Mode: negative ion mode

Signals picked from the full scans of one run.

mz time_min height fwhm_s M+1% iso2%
358.010 1.69 2.5e3 15 - -
359.027 1.69 6.7e2 13 - -
360.022 1.70 5.9e2 12 - -
785.027 1.73 1.4e2 7 - -
388.033 1.74 1.1e3 8 18 16
763.213 1.87 3.4e2 3 - -
427.141 1.89 1.1e3 4 15 4
428.150 1.89 1.9e2 4 24 -
611.137 1.89 2.1e3 4 23 16
665.058 1.89 2.0e2 4 36 37
649.096 1.89 1.9e2 4 - -
664.054 1.89 1.8e2 4 - -
513.142 1.90 1.6e2 7 24 -
1339.409 1.91 1.4e2 4 - -
645.185 1.97 1.5e2 4 - -
763.210 1.98 2.6e2 3 34 12
515.158 1.98 1.6e2 4 - -
450.045 2.00 2.5e3 3 - -
452.051 2.00 5.3e2 3 - -
451.057 2.00 4.9e2 3 - -
647.199 2.02 1.8e2 4 22 -
685.178 2.05 1.3e2 5 - -
645.185 2.10 1.3e2 3 22 -
559.184 2.12 3.3e2 3 - -
436.039 2.12 1.2e2 6 - -
470.965 2.16 1.3e2 4 - -
783.044 2.18 9.3e2 5 29 33
769.053 2.18 3.0e2 12 32 24
767.067 2.18 2.9e2 4 - -
718.042 2.18 2.1e2 4 35 26
801.003 2.18 1.4e2 6 - -
799.004 2.19 3.5e2 10 - -
1172.061 2.20 1.0e3 10 - -
1142.108 2.20 1.4e2 10 - -
1156.103 2.21 1.2e2 10 - -
667.134 2.23 2.2e2 7 26 12
373.018 2.24 3.9e3 8 - -
372.633 2.24 2.8e3 7 - -
453.994 2.24 1.0e3 6 13 -
130.031 2.24 1.0e3 7 9 9
259.009 2.24 9.7e2 7 - -
453.002 2.24 8.6e2 6 - -
372.888 2.24 8.5e2 4 - -
531.955 2.24 8.3e2 5 16 23
374.594 2.24 7.7e2 5 - -
905.002 2.24 5.8e2 4 33 -
373.608 2.24 5.1e2 4 - -
241.001 2.24 5.1e2 6 - -
534.096 2.24 2.7e2 8 - -
290.984 2.24 2.6e2 8 - -
320.960 2.24 2.1e2 5 - -
614.052 2.24 1.9e2 6 26 25
373.428 2.24 1.8e2 3 - -
1280.078 2.24 1.4e2 3 - -
194.012 2.24 1.2e2 8 - -
451.991 2.25 7.2e3 6 - -
745.083 2.25 6.6e3 6 25 20
374.021 2.25 3.9e3 8 10 -
825.044 2.25 2.8e3 5 28 27
372.487 2.25 2.7e3 8 - -
372.324 2.25 1.5e3 7 - -
373.259 2.25 7.4e2 5 - -
1118.141 2.25 7.2e2 5 42 43
1198.103 2.25 4.2e2 5 45 48
907.012 2.25 2.4e2 4 31 -
1278.056 2.25 2.1e2 5 55 -
195.032 2.25 2.1e2 9 - -
209.990 2.25 2.0e2 7 - -
1571.149 2.25 1.8e2 4 78 77
665.131 2.26 1.1e3 7 25 -
274.988 2.26 4.6e2 8 - -
1491.185 2.26 1.4e2 5 76 82
227.023 2.27 1.6e2 7 - -
877.961 2.27 1.3e2 9 - -
878.964 2.27 1.3e2 8 67 -
1171.055 2.29 6.7e2 9 - -
1173.062 2.29 5.8e2 10 99 48
785.039 2.30 2.3e2 3 - -
798.002 2.31 1.2e3 11 - -
1282.216 2.31 6.3e2 3 49 40
800.003 2.31 2.9e2 10 43 18
767.075 2.31 2.8e2 12 33 -
909.162 2.32 8.4e2 3 32 28
718.044 2.32 2.3e2 4 - -
536.111 2.33 2.7e2 3 25 -
1069.223 2.33 1.6e2 4 55 33
470.956 2.33 1.2e2 6 - -
470.963 2.34 1.5e2 4 - -
418.083 2.38 5.3e2 4 - -
464.057 2.38 3.0e3 2 - -
466.067 2.38 6.9e2 3 17 -
465.072 2.38 6.8e2 4 - -
224.052 2.40 5.7e2 4 - -
163.040 2.40 1.5e2 4 15 -
163.037 2.41 1.4e2 4 15 -
208.060 2.43 2.3e2 3 16 -
341.090 2.44 3.6e2 4 21 -
303.070 2.45 2.7e2 4 14 6
450.057 2.50 1.7e2 4 16 -
409.037 2.55 2.8e2 3 - -
851.020 2.55 3.5e2 6 33 41
405.983 2.56 4.3e3 3 - -
813.063 2.56 1.2e3 3 29 35
835.045 2.56 2.3e2 6 34 -
463.049 2.56 1.5e2 7 - -
408.017 2.57 3.1e3 6 - -
407.027 2.57 3.0e3 6 - -
406.636 2.57 1.5e3 4 - -
485.985 2.57 9.9e2 3 18 22
406.502 2.57 9.9e2 4 - -
865.975 2.57 6.7e2 5 33 38
1274.028 2.57 5.7e2 4 58 71
1273.015 2.57 3.5e2 4 - -
837.029 2.57 2.4e2 5 32 -
733.110 2.57 2.0e2 3 - -
406.335 2.57 1.9e2 2 - -
164.021 2.57 1.4e2 4 - -
259.012 2.58 2.1e2 5 - -
422.025 2.60 3.9e2 9 18 20
504.950 2.60 1.5e2 6 - -
382.101 2.65 1.7e2 3 - -
413.987 2.65 1.3e2 5 - -
316.074 2.66 7.0e2 4 23 -
684.057 2.66 6.3e2 4 48 -
631.147 2.66 2.1e2 3 31 -
414.991 2.66 1.7e2 5 28 -
655.110 2.66 1.2e2 4 - -
374.055 2.66 7.9e2 5 17 13
588.038 2.66 1.9e2 3 - -
153.017 2.66 1.3e2 4 - -
450.055 2.68 4.6e2 4 17 19
466.051 2.69 1.2e2 5 - -
138.054 2.76 1.6e2 3 12 -
504.083 2.77 2.0e2 4 24 -
791.086 2.83 2.5e2 3 43 -
1010.091 2.85 3.9e2 3 48 37
1490.186 2.85 1.5e2 3 91 90
558.045 2.85 1.4e2 2 25 -
981.150 2.85 1.4e2 3 - -
414.085 2.86 9.1e2 3 18 -
478.739 2.86 8.5e2 2 - -
957.180 2.86 5.6e2 3 35 37
481.091 2.86 4.0e2 6 - -
478.600 2.86 3.1e2 2 - -
995.135 2.86 1.8e2 3 37 -
979.159 2.86 1.4e2 3 - -
577.003 2.87 2.5e2 4 31 18
315.070 2.87 2.3e2 5 16 -
385.113 2.91 1.5e2 3 - -
432.101 2.93 2.5e2 3 - -
569.187 2.93 1.8e2 4 - -
386.026 2.96 3.3e3 2 - -
387.053 2.96 1.4e3 4 - -
388.052 2.96 1.1e3 4 - -
826.027 2.96 2.1e2 3 - -
389.060 2.96 2.0e2 4 - -
1114.258 2.96 1.2e2 3 44 -
727.185 2.97 3.4e2 4 33 -
408.045 3.07 1.3e2 4 - -
422.039 3.11 2.3e3 4 11 7
894.009 3.11 4.4e2 3 37 31
420.527 3.11 3.0e2 2 - -
1316.074 3.11 2.4e2 3 - -
500.003 3.11 2.0e2 2 - -
863.075 3.11 1.8e2 4 39 100
879.050 3.11 1.8e2 3 34 -
1318.074 3.11 1.6e2 3 53 43
1315.070 3.11 1.5e2 2 - -
421.047 3.12 2.4e3 4 - -
436.039 3.12 5.4e2 6 17 17
420.658 3.12 5.3e2 2 - -
841.097 3.12 2.6e2 3 36 40
518.964 3.12 2.2e2 6 - -
508.094 3.14 9.5e2 3 20 19
324.137 3.16 3.2e2 3 - -
494.082 3.19 2.5e2 2 - -
285.058 3.20 3.8e2 3 - -
137.019 3.23 1.6e2 3 - -
371.097 3.26 2.2e2 4 - -
209.047 3.26 1.8e2 3 - -
388.070 3.28 2.7e2 3 - -
267.089 3.28 1.2e2 3 - -
343.067 3.30 2.4e2 4 - -
551.171 3.31 6.4e2 3 - -
343.063 3.31 2.2e2 4 - -
654.152 3.32 1.6e2 3 - -
569.184 3.32 1.4e2 4 - -
250.070 3.32 1.2e2 6 - -
190.050 3.33 1.7e2 6 - -
1038.124 3.36 5.6e2 2 43 -
1532.243 3.36 4.1e2 3 85 81
1531.241 3.36 2.4e2 2 - -
1007.194 3.36 1.9e2 3 39 73
923.241 3.36 1.7e2 3 - -
1041.140 3.36 1.4e2 2 - -
1085.298 3.36 1.4e2 4 63 -
494.083 3.37 5.6e3 3 - -
985.206 3.37 5.4e3 3 36 32
492.619 3.37 2.6e3 3 - -
428.097 3.37 1.7e3 4 - -
492.427 3.37 1.1e3 2 - -
496.108 3.37 4.1e2 4 - -
429.108 3.37 3.7e2 4 - -
1065.171 3.37 3.1e2 3 45 50
1478.330 3.37 2.9e2 2 63 62
905.253 3.37 1.3e2 4 - -
572.055 3.37 2.3e3 4 17 18
492.039 3.38 6.6e3 2 - -
940.157 3.38 3.8e3 3 38 29
860.202 3.38 6.5e2 3 43 26
1487.191 3.38 2.6e2 3 70 68
1020.120 3.38 2.4e2 3 54 48
1434.269 3.38 2.0e2 3 86 43
290.983 3.38 2.0e2 4 12 -
1486.186 3.38 1.7e2 3 - -
1388.239 3.38 1.5e2 3 - -
259.012 3.38 1.5e2 4 - -
448.043 3.39 3.1e3 3 - -
449.031 3.39 2.3e3 3 - -
895.112 3.39 4.5e2 3 41 29
450.046 3.39 3.8e2 4 - -
527.011 3.39 3.6e2 3 - -
447.685 3.40 8.6e2 3 - -
815.154 3.40 4.2e2 3 45 -
447.550 3.40 3.4e2 3 - -
993.078 3.40 2.7e2 4 47 35
479.044 3.40 2.6e2 4 - -
389.075 3.40 2.5e2 3 - -
390.069 3.40 1.9e2 3 - -
1443.137 3.40 1.4e2 3 106 52
878.190 3.41 2.4e2 4 38 -
948.027 3.41 1.7e2 3 50 46
137.020 3.43 6.2e2 3 - -
299.075 3.43 2.2e2 3 - -
451.051 3.43 2.0e2 7 25 -
730.213 3.43 1.3e2 4 - -
223.058 3.44 7.7e2 4 15 -
385.114 3.44 2.9e2 3 - -
478.087 3.44 1.5e2 4 - -
771.226 3.44 1.4e2 2 - -
901.261 3.48 3.6e2 3 - -
389.078 3.50 1.8e2 4 - -
267.087 3.50 1.5e2 2 - -
388.067 3.51 1.1e3 2 - -
390.073 3.51 1.7e2 3 - -
446.111 3.53 7.9e2 3 - -
624.142 3.54 2.1e2 3 30 26
247.060 3.54 1.3e2 3 - -
755.199 3.56 2.2e2 3 40 9
277.117 3.56 1.6e2 3 - -
508.093 3.69 8.3e2 3 21 20
521.197 3.69 1.8e2 3 30 -
683.251 3.69 1.3e2 3 - -
247.059 3.70 2.0e2 4 - -
351.118 3.72 2.9e2 3 - -
385.111 3.73 1.2e2 7 - -
771.193 3.74 6.8e2 3 37 11
223.059 3.74 1.6e2 3 19 -
740.201 3.75 3.8e3 3 25 6
838.135 3.75 3.7e2 3 82 32
775.182 3.75 2.3e2 2 - -
1133.306 3.75 1.9e2 3 - -
792.119 3.75 1.8e2 3 71 24
1480.431 3.75 1.7e2 2 - -
593.148 3.75 1.3e2 2 - -
1085.295 3.75 7.0e2 3 56 -
400.072 3.76 1.9e2 4 - -
922.044 3.78 1.6e2 2 43 -
435.062 3.79 1.7e3 3 - -
450.054 3.79 6.6e2 4 18 18
437.063 3.79 2.5e2 4 - -
532.977 3.79 1.8e2 2 - -
438.061 3.79 1.6e2 4 - -
436.055 3.80 1.3e3 4 - -
423.061 3.80 9.7e2 3 - -
424.057 3.80 6.6e2 3 19 7
820.177 3.82 2.1e2 3 - -
396.169 3.82 1.7e2 3 - -
811.299 3.82 1.5e2 4 40 -
1210.265 3.83 8.5e2 3 99 48
808.192 3.83 1.9e2 3 - -
1181.316 3.83 1.2e2 4 - -
385.084 3.84 8.5e3 3 - -
771.224 3.84 4.1e3 2 34 11
386.106 3.84 3.2e3 3 - -
205.038 3.84 1.9e3 3 - -
1157.351 3.84 1.4e3 2 53 20
247.055 3.84 1.0e3 2 - -
387.119 3.84 6.2e2 4 - -
769.213 3.84 5.4e2 4 48 -
206.054 3.84 4.7e2 4 - -
265.070 3.84 4.1e2 4 14 -
325.091 3.84 3.8e2 4 22 -
385.700 3.84 3.7e2 2 - -
1596.391 3.84 3.7e2 3 78 39
164.045 3.84 3.4e2 4 11 -
224.064 3.84 3.2e2 4 - -
421.089 3.84 3.2e2 3 - -
385.575 3.84 2.5e2 2 - -
427.103 3.84 2.1e2 4 - -
807.208 3.84 1.9e2 3 - -
1543.959 3.84 1.9e2 2 - -
295.081 3.84 1.7e2 4 - -
483.084 3.84 1.7e2 3 - -
1155.335 3.84 1.5e2 3 58 -
190.021 3.85 5.6e2 5 - -
871.156 3.85 4.3e2 4 41 -
607.163 3.85 2.7e2 3 31 15
248.065 3.85 1.8e2 4 - -
221.080 3.85 1.4e2 4 - -
870.169 3.85 1.3e2 3 - -
179.067 3.85 1.2e2 4 18 -
824.142 3.86 7.3e2 4 50 -
551.174 3.86 4.0e2 4 33 -
530.032 3.86 2.4e2 5 - -
531.038 3.86 1.8e2 5 - -
468.149 3.87 2.7e2 3 29 -
700.221 3.87 1.8e2 3 - -
232.069 3.88 3.7e2 5 - -
233.067 3.88 2.3e2 4 - -
999.238 3.90 2.6e2 2 - -
477.013 3.91 5.3e3 2 - -
1008.042 3.91 4.6e2 3 - -
711.105 3.91 2.8e2 3 - -
557.020 3.91 2.3e2 3 - -
575.978 3.91 1.8e2 5 - -
993.089 3.91 1.3e2 4 - -
259.013 3.91 1.2e2 3 - -
478.040 3.92 3.7e3 2 - -
479.051 3.92 3.0e3 4 - -
873.156 3.92 1.1e3 4 40 -
477.714 3.92 9.0e2 2 - -
955.128 3.92 7.3e2 3 45 29
875.166 3.92 6.8e2 3 37 25
861.164 3.92 6.6e2 3 41 27
509.053 3.92 3.8e2 4 - -
477.575 3.92 2.8e2 2 - -
977.115 3.92 1.9e2 4 52 95
1247.289 3.92 1.6e2 3 63 42
953.115 3.92 1.6e2 3 - -
1487.122 3.92 1.6e2 2 - -
1351.228 3.92 1.2e2 3 70 -
944.161 3.92 1.2e2 3 53 -
493.060 3.92 3.6e2 5 - -
480.069 3.92 3.3e2 4 - -
879.174 3.92 1.6e2 3 55 -
433.206 3.93 1.6e2 6 25 -
506.115 3.94 8.5e2 3 24 19
481.057 3.95 3.0e2 7 - -
1029.241 3.95 1.8e2 3 - -
389.121 3.96 4.4e2 3 28 -
551.171 3.97 3.5e2 3 24 -
771.230 3.97 2.6e2 3 - -
484.032 3.97 2.0e2 3 - -
1233.277 3.97 1.8e2 2 49 -
385.091 3.98 3.1e3 2 - -
386.111 3.98 1.1e3 3 - -
223.055 3.98 1.0e3 3 - -
824.141 3.98 7.8e2 2 72 -
247.059 3.98 5.0e2 3 - -
190.023 3.98 2.7e2 3 - -
387.120 3.98 2.6e2 4 - -
609.145 3.98 2.4e2 4 39 -
206.054 3.98 2.0e2 3 - -
853.166 3.98 1.9e2 3 56 41
164.045 3.98 1.7e2 3 - -
265.070 3.98 1.7e2 3 - -
769.214 3.98 1.6e2 4 - -
224.062 3.98 1.4e2 4 - -
755.192 3.99 6.2e3 3 32 9
1067.357 3.99 2.2e2 2 66 27
209.043 3.99 1.5e2 3 - -
519.182 4.00 7.5e2 4 28 7
681.233 4.00 7.0e2 3 - -
357.134 4.00 2.1e2 4 23 -
431.188 4.02 4.4e2 4 26 -
492.102 4.02 1.6e2 9 - -
433.205 4.03 5.5e2 4 24 -
389.122 4.03 3.4e2 4 - -
975.367 4.04 4.2e2 3 47 16
370.083 4.04 4.0e2 3 - -
193.049 4.04 1.9e2 3 10 -
991.362 4.04 1.3e2 3 - -
460.132 4.06 1.3e2 3 - -
785.207 4.07 1.9e2 3 45 -
474.108 4.08 1.6e2 3 - -
387.201 4.10 1.3e2 4 - -
533.161 4.13 3.3e2 4 29 -
460.129 4.16 4.2e2 4 - -
1341.335 4.16 2.1e2 4 58 28
648.157 4.16 1.4e2 5 57 -
369.076 4.17 1.0e3 4 22 -
402.086 4.19 4.2e2 4 16 -
563.098 4.19 1.6e2 3 - -
389.122 4.19 1.5e2 2 - -
659.116 4.19 1.2e2 3 - -
513.204 4.20 6.5e2 3 29 7
438.178 4.22 1.7e2 3 - -
389.123 4.25 1.4e2 4 - -
593.143 4.27 2.1e3 4 32 9
